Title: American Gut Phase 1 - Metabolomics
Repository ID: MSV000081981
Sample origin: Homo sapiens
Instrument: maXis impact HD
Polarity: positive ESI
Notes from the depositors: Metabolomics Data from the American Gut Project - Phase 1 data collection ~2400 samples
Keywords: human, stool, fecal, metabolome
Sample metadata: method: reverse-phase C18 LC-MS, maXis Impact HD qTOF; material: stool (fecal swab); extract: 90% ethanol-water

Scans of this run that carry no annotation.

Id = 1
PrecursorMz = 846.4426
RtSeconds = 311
       idx         mz         RA
================================
         1   119.0852         41
         2   213.1225          9
         3   295.1673          9
         4   415.2088         87
         5   416.2141         30
         6   432.2408         23
         7   433.2405         14
         8   437.1932        100
         9   843.3515         10
        10   844.5574         13
$$$$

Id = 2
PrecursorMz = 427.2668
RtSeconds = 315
       idx         mz         RA
================================
         1    81.0688          6
         2   107.0851          5
         3   173.1395          5
         4   217.0356          5
         5   254.2466         16
         6   285.2415        100
         7   286.2420         16
         8   365.2184          8
         9   418.1690          7
        10   425.2349          7
$$$$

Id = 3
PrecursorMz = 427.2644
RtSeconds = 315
       idx         mz         RA
================================
         1   175.1479          9
         2   211.2022         12
         3   285.2412        100
         4   298.0258         10
         5   357.1412          9
         6   408.2541         20
         7   409.2662          9
         8   411.2904          9
         9   425.2487         12
        10   425.2949         10
$$$$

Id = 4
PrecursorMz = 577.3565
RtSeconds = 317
       idx         mz         RA
================================
         1   110.9399          6
         2   162.1256          5
         3   321.2105          5
         4   409.2548          5
         5   415.2479          5
         6   529.0973          5
         7   529.1667          5
         8   574.3667         11
         9   575.3753         13
        10   577.3621        100
$$$$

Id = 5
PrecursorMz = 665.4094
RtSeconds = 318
       idx         mz         RA
================================
         1   133.0869          5
         2   209.1286          7
         3   315.2553          5
         4   335.1707          8
         5   339.2518          5
         6   357.1512         13
         7   613.6879          5
         8   662.4072         10
         9   663.4273         18
        10   665.4092        100
$$$$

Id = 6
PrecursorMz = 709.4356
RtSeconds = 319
       idx         mz         RA
================================
         1   128.9528          9
         2   186.1594         14
         3   421.7574          9
         4   667.3193         10
         5   687.0519         12
         6   705.3777         10
         7   706.3487         22
         8   706.4298         12
         9   707.4502         40
        10   709.4409        100
$$$$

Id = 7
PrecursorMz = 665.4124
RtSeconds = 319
       idx         mz         RA
================================
         1   135.1156         14
         2   206.1042         10
         3   267.1723         10
         4   340.2953         14
         5   357.1441         11
         6   466.4242         11
         7   662.4111         13
         8   663.3965         20
         9   663.4298         26
        10   665.4115        100
$$$$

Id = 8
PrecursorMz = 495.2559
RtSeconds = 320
       idx         mz         RA
================================
         1   151.0762         14
         2   235.1832         16
         3   377.1908         27
         4   415.2347         13
         5   435.2406         21
         6   437.2171         14
         7   461.3368         13
         8   475.2787         15
         9   493.2659         13
        10   495.2517        100
$$$$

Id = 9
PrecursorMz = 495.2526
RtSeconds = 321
       idx         mz         RA
================================
         1   119.0843         68
         2   175.1504        100
         3   184.0777         52
         4   234.1918         80
         5   281.2038         82
         6   363.2525         54
         7   376.2163         83
         8   436.2344         98
         9   437.2126         76
        10   493.2441         70
$$$$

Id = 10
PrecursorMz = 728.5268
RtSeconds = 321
       idx         mz         RA
================================
         1   323.2587         25
         2   324.2536          9
         3   357.2844         11
         4   415.2866        100
         5   416.2833         28
         6   433.2950         25
         7   627.4201         10
         8   693.4717         23
         9   725.3274         26
        10   726.3455         14
$$$$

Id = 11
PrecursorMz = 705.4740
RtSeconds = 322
       idx         mz         RA
================================
         1   195.1763          6
         2   235.1729          6
         3   275.2015          6
         4   339.2623          7
         5   357.1518          6
         6   357.2792        100
         7   358.2825         28
         8   376.3029          7
         9   702.3954          6
        10   703.4370         13
$$$$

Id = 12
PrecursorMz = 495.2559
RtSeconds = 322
       idx         mz         RA
================================
         1    87.0416         16
         2   133.1029         24
         3   184.0760         14
         4   281.2283         15
         5   315.2006         17
         6   375.2160         15
         7   435.2283         19
         8   479.3372         14
         9   493.2365         24
        10   495.2566        100
$$$$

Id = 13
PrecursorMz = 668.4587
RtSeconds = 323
       idx         mz         RA
================================
         1    95.0906         11
         2   117.0884         10
         3   251.1553         10
         4   281.2101        100
         5   282.2155          8
         6   283.2180         11
         7   357.1483         76
         8   358.1397         13
         9   464.5456          9
        10   651.4229         14
$$$$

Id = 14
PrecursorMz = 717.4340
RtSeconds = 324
       idx         mz         RA
================================
         1   133.0817         66
         2   182.1528         74
         3   237.1774         53
         4   357.2784         87
         5   371.1719         54
         6   515.2669         56
         7   541.4045         56
         8   567.2345         57
         9   615.3776         59
        10   619.3997        100
$$$$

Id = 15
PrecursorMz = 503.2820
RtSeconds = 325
       idx         mz         RA
================================
         1   119.0828          8
         2   121.1055          9
         3   154.1019          9
         4   215.1334         10
         5   435.1493          8
         6   458.1629         13
         7   460.1865         10
         8   500.2777         10
         9   501.3172         13
        10   503.2838        100
$$$$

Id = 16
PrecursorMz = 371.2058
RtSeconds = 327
       idx         mz         RA
================================
         1    96.0885          5
         2   124.0866          7
         3   231.0992          6
         4   235.1724          5
         5   253.0594          6
         6   301.2605          5
         7   346.2196          5
         8   355.1299          5
         9   369.2162          6
        10   371.2047        100
$$$$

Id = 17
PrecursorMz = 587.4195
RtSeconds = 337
       idx         mz         RA
================================
         1    89.0601          5
         2   133.0861          4
         3   199.1698        100
         4   200.1727         13
         5   569.3906         13
         6   570.3933          5
         7   587.4213         13
$$$$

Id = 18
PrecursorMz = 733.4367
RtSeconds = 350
       idx         mz         RA
================================
         1   171.1427          5
         2   177.1149          3
         3   215.1262          5
         4   253.1939          3
         5   313.2204          3
         6   674.3591          2
         7   730.4883          3
         8   731.4398          3
         9   731.5285          4
        10   733.4346        100
$$$$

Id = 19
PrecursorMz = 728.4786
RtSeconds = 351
       idx         mz         RA
================================
         1    89.0575          9
         2   125.0989          8
         3   133.0874         16
         4   171.1386        100
         5   172.1388         14
         6   197.1166         12
         7   215.1286         58
         8   259.1546          8
         9   297.2419         19
        10   728.4739         83
$$$$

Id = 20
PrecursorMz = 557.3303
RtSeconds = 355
       idx         mz         RA
================================
         1   123.1200          4
         2   133.0847          7
         3   144.0786          4
         4   213.1843         75
         5   214.1931          7
         6   287.1472          4
         7   512.3377          4
         8   539.3602          6
         9   540.3748          6
        10   557.3304        100
$$$$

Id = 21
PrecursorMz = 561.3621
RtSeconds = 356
       idx         mz         RA
================================
         1   213.1865          3
         2   276.1580          3
         3   343.2200          3
         4   385.1809          3
         5   550.3567          4
         6   552.3402          3
         7   558.3633         13
         8   559.3340          6
         9   559.3695          7
        10   561.3624        100
$$$$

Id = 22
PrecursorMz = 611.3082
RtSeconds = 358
       idx         mz         RA
================================
         1   131.0869          4
         2   229.1974          5
         3   371.2151          5
         4   372.2247          6
         5   431.2407          8
         6   491.2592         23
         7   551.2767         20
         8   552.2825          6
         9   609.3289          7
        10   611.3039        100
$$$$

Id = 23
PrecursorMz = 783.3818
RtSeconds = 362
       idx         mz         RA
================================
         1   171.1362         13
         2   575.3658         14
         3   663.3420         18
         4   723.3564         31
         5   779.4151         15
         6   779.5117         19
         7   780.4320         16
         8   780.5132         19
         9   781.3954         66
        10   783.3832        100
$$$$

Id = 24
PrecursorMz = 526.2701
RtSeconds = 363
       idx         mz         RA
================================
         1   106.0501         23
         2   148.1193         14
         3   203.1806         68
         4   204.1880         22
         5   341.3016         30
         6   405.2287         23
         7   465.2458         66
         8   523.2802         25
         9   524.2844         26
        10   526.2762        100
$$$$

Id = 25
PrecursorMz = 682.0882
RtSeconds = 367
       idx         mz         RA
================================
         1    89.0579         35
         2   133.0871         68
         3   177.1136         52
         4   210.1173         30
         5   227.2091         40
         6   247.2057         36
         7   679.4117         39
         8   680.0930         43
         9   680.4301         59
        10   682.0790        100
$$$$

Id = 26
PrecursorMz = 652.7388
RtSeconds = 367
       idx         mz         RA
================================
         1    89.0586         56
         2   133.0860         84
         3   144.0769         47
         4   177.1141         72
         5   210.1168         36
         6   291.2322         33
         7   451.2337         27
         8   650.7461         42
         9   651.0795         51
        10   652.7328        100
$$$$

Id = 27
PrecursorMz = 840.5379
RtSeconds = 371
       idx         mz         RA
================================
         1   227.2013          3
         2   228.2038          3
         3   639.3535          3
         4   836.5856          3
         5   837.5082          2
         6   837.5895          2
         7   838.0057          1
         8   840.5378        100
$$$$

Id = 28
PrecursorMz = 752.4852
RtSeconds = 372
       idx         mz         RA
================================
         1   227.2014          2
         2   228.2044          2
         3   551.3054          3
         4   749.4479          3
         5   749.9493          2
         6   752.4855        100
$$$$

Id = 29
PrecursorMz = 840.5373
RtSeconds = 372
       idx         mz         RA
================================
         1   227.2009          4
         2   228.2047          2
         3   639.3561          3
         4   836.5855          3
         5   840.5380        100
$$$$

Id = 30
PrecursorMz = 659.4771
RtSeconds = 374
       idx         mz         RA
================================
         1    89.0599          5
         2   133.0862          6
         3   177.1129          3
         4   227.2012        100
         5   228.2042         15
         6   641.4470         11
         7   642.4494          4
         8   659.4773         19
$$$$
